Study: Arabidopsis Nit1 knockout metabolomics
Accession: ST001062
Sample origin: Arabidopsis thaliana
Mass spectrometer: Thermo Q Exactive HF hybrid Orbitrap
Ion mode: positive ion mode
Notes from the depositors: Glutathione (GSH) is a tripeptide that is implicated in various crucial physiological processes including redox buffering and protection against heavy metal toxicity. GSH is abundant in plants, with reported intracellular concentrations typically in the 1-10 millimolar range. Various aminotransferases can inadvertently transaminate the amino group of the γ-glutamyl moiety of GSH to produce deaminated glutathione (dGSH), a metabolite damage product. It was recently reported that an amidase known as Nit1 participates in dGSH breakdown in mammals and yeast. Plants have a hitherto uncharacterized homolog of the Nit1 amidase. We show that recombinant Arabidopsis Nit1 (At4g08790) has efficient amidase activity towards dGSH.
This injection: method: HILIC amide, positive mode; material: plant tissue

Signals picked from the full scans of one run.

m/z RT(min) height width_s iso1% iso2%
342.1763 7.64 2.2e6 7 - -
286.1400 7.64 2.1e6 7 9 -
240.0505 7.64 1.7e6 7 - -
257.0633 7.64 1.5e6 3 - -
130.0323 7.64 1.4e6 6 - -
317.1211 7.64 1.1e6 4 - -
423.1107 7.64 1.0e6 3 - -
189.0872 7.64 1.0e6 7 - -
375.1531 7.64 8.2e6 3 18 -
215.1393 7.64 7.9e6 7 12 -
198.0421 7.64 3.7e6 6 - -
213.0372 7.64 3.6e6 4 - -
414.1045 7.64 3.5e6 3 19 -
243.0479 7.64 3.1e6 3 - -
87.0442 7.64 2.8e6 4 - -
210.0376 7.64 2.4e6 3 - -
130.0864 7.64 1.9e6 3 - -
315.1223 7.64 1.8e6 3 - -
230.1582 7.64 1.2e6 4 - -
188.0555 7.64 1.1e6 4 - -
347.0953 7.64 9.9e5 5 - -
250.0148 7.65 8.0e6 3 6 11
100.0760 7.65 5.5e6 3 - -
211.0692 7.65 3.8e6 3 - -
130.0500 7.65 3.5e6 8 - -
86.0601 7.65 2.7e6 4 - -
294.1075 7.65 1.6e6 3 - -
240.0844 7.65 1.4e6 4 - -
158.0925 7.65 1.3e6 4 - -
244.0796 7.65 1.1e6 5 - -
137.0810 7.65 1.0e6 5 - -
441.0679 7.65 9.8e5 7 - -
409.1697 7.65 9.0e5 3 - -
316.1606 7.66 5.0e6 5 13 -
101.0599 7.66 1.7e6 5 - -
225.0760 7.66 1.6e6 3 - -
299.1339 7.66 1.3e6 5 - -
488.1411 7.66 1.1e6 4 - -
332.1341 7.66 1.1e6 3 - -
197.0538 7.66 1.0e6 3 - -
368.0777 7.66 9.2e5 2 - -
198.0974 7.66 5.6e6 5 5 -
257.1168 7.66 2.8e6 3 - -
346.0961 7.66 1.1e6 4 - -
85.0285 7.66 1.0e6 3 - -
145.0497 7.66 9.9e5 3 - -
444.1150 7.67 4.6e6 3 18 -
175.1405 7.67 4.2e6 2 - -
229.0321 7.67 2.1e6 2 - -
66.1157 7.67 1.7e6 2 - -
80.2772 7.67 1.7e6 4 - -
80.2786 7.67 1.1e6 4 - -
263.0741 7.68 3.7e6 2 - -
154.1557 7.68 3.1e6 2 - -
131.1293 7.68 2.2e6 6 - -
259.1405 7.68 1.4e6 4 - -
68.1298 7.68 1.3e6 2 - -
100.0758 7.68 6.8e6 3 - -
104.0707 7.68 5.3e6 2 - -
74.0965 7.68 4.6e6 4 - -
512.2065 7.68 3.2e6 2 28 -
177.0872 7.68 1.1e6 2 - -
144.1020 7.68 9.2e5 2 - -
124.0395 7.69 4.1e6 2 8 -
218.1025 7.69 2.7e6 4 - -
118.0652 7.69 1.9e6 7 - -
187.0367 7.69 1.7e6 3 - -
344.1919 7.69 1.6e6 3 - -
712.2066 7.69 1.1e6 2 - -
161.0381 7.69 1.1e6 2 - -
690.2244 7.69 1.1e6 2 - -
209.0188 7.69 8.9e5 2 - -
507.1380 7.70 4.5e6 2 23 -
430.1746 7.70 3.9e6 2 21 -
300.1656 7.70 3.4e6 2 13 -
272.1342 7.70 3.0e6 2 - -
302.1349 7.70 2.4e6 3 - -
255.1077 7.70 2.0e6 2 - -
514.2400 7.70 1.8e6 2 22 -
191.1028 7.70 1.6e6 3 - -
335.1605 7.70 1.6e6 2 - -
475.1904 7.70 1.3e6 2 - -
285.0399 7.70 1.3e6 2 - -
315.0989 7.70 1.2e6 2 - -
174.0875 7.70 1.1e6 9 - -
285.1082 7.70 9.4e5 2 - -
329.0417 7.70 8.9e5 6 - -
255.0590 7.70 8.9e5 2 - -
305.1421 7.70 4.4e6 2 9 -
294.1550 7.70 3.8e6 4 16 -
261.1159 7.70 2.6e6 2 - -
391.1238 7.70 2.0e6 2 - -
143.0816 7.70 1.2e6 3 - -
190.1075 7.70 1.2e6 3 - -
233.1129 7.70 9.9e5 5 - -
137.0632 7.70 9.3e5 2 - -
217.0895 7.71 3.3e6 2 7 -
175.1079 7.71 2.9e6 2 - -
210.0975 7.71 1.6e6 3 - -
193.0709 7.71 1.4e6 3 - -
